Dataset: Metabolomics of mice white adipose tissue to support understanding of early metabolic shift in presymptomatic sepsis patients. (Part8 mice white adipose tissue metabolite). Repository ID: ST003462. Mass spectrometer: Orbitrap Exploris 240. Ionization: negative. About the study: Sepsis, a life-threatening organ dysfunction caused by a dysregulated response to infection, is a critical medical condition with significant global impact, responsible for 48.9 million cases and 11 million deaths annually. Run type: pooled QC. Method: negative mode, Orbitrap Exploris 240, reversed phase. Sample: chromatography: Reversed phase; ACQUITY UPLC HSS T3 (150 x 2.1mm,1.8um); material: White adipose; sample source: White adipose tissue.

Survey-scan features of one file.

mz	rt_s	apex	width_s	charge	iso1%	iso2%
351.827	2	5.4e4	8	-	-	-
196.885	2	4.8e4	8	-	-	-
169.925	5	1.4e5	8	-	-	-
133.907	5	1.1e5	17	-	-	-
185.947	5	3.3e4	11	-	-	-
123.902	5	1.4e5	18	-	-	-
131.951	5	5.7e4	12	-	-	-
306.829	6	7.6e4	7	-	-	-
180.982	6	5.6e4	17	-	-	-
147.939	6	5.1e4	9	-	-	-
108.989	6	5.0e4	14	-	-	-
104.929	6	4.2e4	60	-	-	-
322.879	6	3.8e4	7	-	-	-
157.942	6	3.6e4	16	-	-	-
144.943	7	1.3e5	15	-	-	-
611.718	7	7.6e4	8	1	27	28
654.720	7	5.2e4	9	-	-	-
525.808	7	4.8e4	11	-	-	-
325.833	7	3.7e4	8	-	-	-
89.941	7	3.2e4	8	-	-	-
233.931	7	1.6e5	61	-	-	-
494.790	7	1.2e5	14	1	23	60
232.931	7	8.0e4	48	-	-	-
219.952	7	7.2e4	11	-	-	-
339.838	7	3.3e4	16	-	-	-
646.686	7	3.1e4	11	-	-	-
656.715	8	2.1e5	11	1	35	17
465.787	8	1.8e5	38	1	37	12
143.935	8	1.4e5	62	-	-	-
274.859	8	9.8e4	55	-	-	-
408.789	8	5.8e4	11	-	-	-
340.855	8	4.3e4	16	-	-	-
509.797	8	3.8e4	9	-	-	-
308.864	9	1.5e5	9	-	-	-
102.934	9	1.1e5	52	-	-	-
349.868	9	8.2e4	11	-	-	-
330.887	9	7.6e4	15	-	-	-
184.957	9	6.8e4	14	-	-	-
498.785	9	6.2e4	55	-	-	-
87.925	9	4.4e4	12	-	-	-
476.819	9	4.3e4	8	-	-	-
316.870	9	4.3e4	10	-	-	-
280.869	9	4.0e4	9	-	-	-
316.801	9	3.9e4	14	-	-	-
326.830	10	2.1e5	11	-	-	-
307.856	10	2.1e5	56	-	-	-
136.910	10	2.0e5	16	-	-	-
100.905	10	1.5e5	11	-	-	-
182.897	10	1.1e5	20	-	-	-
482.790	10	9.0e4	11	1	29	61
188.933	10	8.7e4	15	-	-	-
128.878	10	8.6e4	16	-	-	-
554.720	10	8.5e4	7	-	-	-
328.828	10	7.9e4	14	-	-	-
138.907	10	7.7e4	14	-	-	-
298.835	10	7.4e4	7	-	-	-
335.862	10	7.1e4	10	-	-	-
189.932	10	6.0e4	15	-	-	-
148.919	10	5.8e4	61	-	-	-
334.864	10	5.8e4	13	-	-	-
252.830	10	4.6e4	14	-	-	-
556.720	10	4.6e4	9	-	-	-
123.911	10	4.0e4	7	-	-	-
292.869	10	3.2e4	11	-	-	-
121.913	10	6.1e4	18	-	-	-
345.868	10	3.3e4	21	-	-	-
200.933	12	7.1e4	53	-	-	-
101.952	12	3.2e4	12	-	-	-
159.869	12	1.4e5	15	-	-	-
161.884	12	5.0e4	16	-	-	-
100.904	12	4.7e4	19	-	-	-
197.940	13	9.7e4	47	-	-	-
342.871	13	3.7e4	16	-	-	-
253.773	13	3.4e4	14	-	-	-
257.768	13	3.2e4	17	-	-	-
344.866	14	1.8e5	36	-	-	-
234.761	14	1.6e5	13	-	-	-
138.860	14	8.0e4	16	-	-	-
343.870	14	3.2e4	25	-	-	-
230.766	15	1.2e5	13	-	-	-
416.797	15	8.1e4	34	-	-	-
236.759	15	6.5e4	12	-	-	-
178.880	15	7.6e4	17	-	-	-
210.885	15	5.4e4	14	-	-	-
142.947	15	4.8e4	43	-	-	-
562.728	15	3.7e4	14	-	-	-
255.770	16	5.3e4	12	-	-	-
169.945	16	3.6e4	42	-	-	-
199.936	17	6.0e4	44	-	-	-
154.947	18	1.5e5	55	-	-	-
270.866	18	4.0e4	14	-	-	-
459.799	18	3.7e4	14	-	-	-
172.938	20	4.4e4	36	-	-	-
418.796	20	3.3e4	43	-	-	-
153.913	22	2.0e5	54	-	-	-
123.902	22	1.7e5	11	-	-	-
91.912	22	1.1e5	62	-	-	-
119.908	22	3.9e4	4	-	-	-
543.803	22	3.4e4	20	-	-	-
196.941	23	1.0e5	54	-	-	-
461.795	23	1.2e5	52	-	-	-
155.910	24	6.8e4	47	-	-	-
216.870	30	4.5e4	20	-	-	-
151.897	30	4.3e4	49	-	-	-
464.796	30	3.6e4	42	-	-	-
346.865	31	6.6e4	54	-	-	-
168.946	31	3.7e4	39	-	-	-
463.794	32	1.2e5	53	-	-	-
133.907	33	1.2e5	18	-	-	-
143.884	36	1.2e5	42	-	-	-
148.879	36	9.5e4	45	-	-	-
85.947	36	9.5e4	3	-	-	-
169.907	36	8.0e4	48	-	-	-
119.908	36	7.6e4	4	-	-	-
122.894	36	6.3e4	51	-	-	-
195.907	36	4.4e4	45	-	-	-
159.860	39	3.9e4	23	-	-	-
242.887	39	6.3e4	44	-	-	-
257.819	39	5.0e4	40	-	-	-
224.921	40	3.2e4	41	-	-	-
123.902	41	1.8e5	33	-	-	-
209.834	41	1.6e5	40	-	-	-
189.871	41	1.6e5	45	-	-	-
238.875	41	1.1e5	33	-	-	-
315.864	41	1.1e5	43	-	-	-
213.873	41	1.1e5	41	-	-	-
133.907	41	1.1e5	10	-	-	-
165.844	41	7.2e4	33	-	-	-
228.846	41	5.7e4	35	-	-	-
309.856	41	4.7e4	48	-	-	-
500.785	41	4.2e4	55	-	-	-
455.759	41	3.8e4	40	-	-	-
150.876	41	3.3e4	41	-	-	-
161.850	42	2.1e5	42	-	-	-
163.847	42	2.0e5	41	-	-	-
219.863	42	2.0e5	42	-	-	-
123.878	42	1.1e5	44	-	-	-
145.881	42	6.6e4	45	-	-	-
195.811	42	5.7e4	39	-	-	-
103.920	42	5.6e4	54	-	-	-
230.843	42	4.0e4	22	-	-	-
191.867	42	3.6e4	45	-	-	-
210.879	42	5.5e4	26	-	-	-
199.805	42	4.1e4	13	-	-	-
179.842	45	3.2e4	35	-	-	-
129.867	47	1.7e5	44	-	-	-
173.926	47	1.4e5	4	-	-	-
119.908	47	8.2e4	3	-	-	-
265.890	47	7.1e4	32	-	-	-
216.871	47	3.9e4	25	-	-	-
101.934	47	3.9e4	3	-	-	-
130.936	47	3.8e4	5	-	-	-
99.926	47	3.2e4	6	-	-	-
190.888	48	3.8e4	43	-	-	-
216.869	48	3.6e4	19	-	-	-
352.853	53	7.3e4	56	-	-	-
133.907	53	1.2e5	15	-	-	-
303.913	53	7.2e4	28	-	-	-
145.941	53	5.3e4	6	-	-	-
171.879	53	5.3e4	43	-	-	-
173.876	53	3.5e4	46	-	-	-
455.786	53	3.3e4	38	1	28	-
162.839	55	2.1e5	8	-	-	-
136.910	55	1.9e5	13	-	-	-
170.871	55	1.7e5	8	-	-	-
334.838	55	1.1e5	7	1	16	49
172.868	55	1.1e5	8	-	-	-
128.878	55	1.1e5	8	-	-	-
326.830	55	1.1e5	11	-	-	-
138.907	55	6.7e4	12	-	-	-
197.890	55	6.5e4	7	-	-	-
210.885	55	6.3e4	7	-	-	-
349.868	55	6.2e4	12	-	-	-
189.858	55	6.0e4	7	-	-	-
153.900	55	5.7e4	6	-	-	-
207.919	55	5.2e4	6	-	-	-
212.882	55	4.6e4	11	-	-	-
328.828	55	4.0e4	10	-	-	-
163.929	55	4.0e4	5	-	-	-
149.887	55	3.7e4	8	-	-	-
238.858	55	3.5e4	8	-	-	-
334.864	55	3.4e4	13	-	-	-
126.881	55	1.7e5	10	-	-	-
453.786	55	8.9e4	56	1	18	-
164.836	55	7.2e4	7	-	-	-
183.848	55	6.2e4	6	-	-	-
193.877	55	4.5e4	8	-	-	-
185.845	55	4.0e4	6	-	-	-
339.838	55	3.8e4	11	-	-	-
298.835	55	3.2e4	10	-	-	-
130.875	55	3.1e4	6	-	-	-
240.872	56	4.1e4	38	-	-	-
267.848	56	3.1e4	44	-	-	-
197.808	57	8.4e4	36	-	-	-
252.916	57	7.6e4	60	-	-	-
293.885	57	7.5e4	28	-	-	-
275.919	57	7.1e4	32	-	-	-
255.822	57	5.1e4	42	-	-	-
283.856	57	4.5e4	22	-	-	-
177.845	57	3.1e4	8	-	-	-
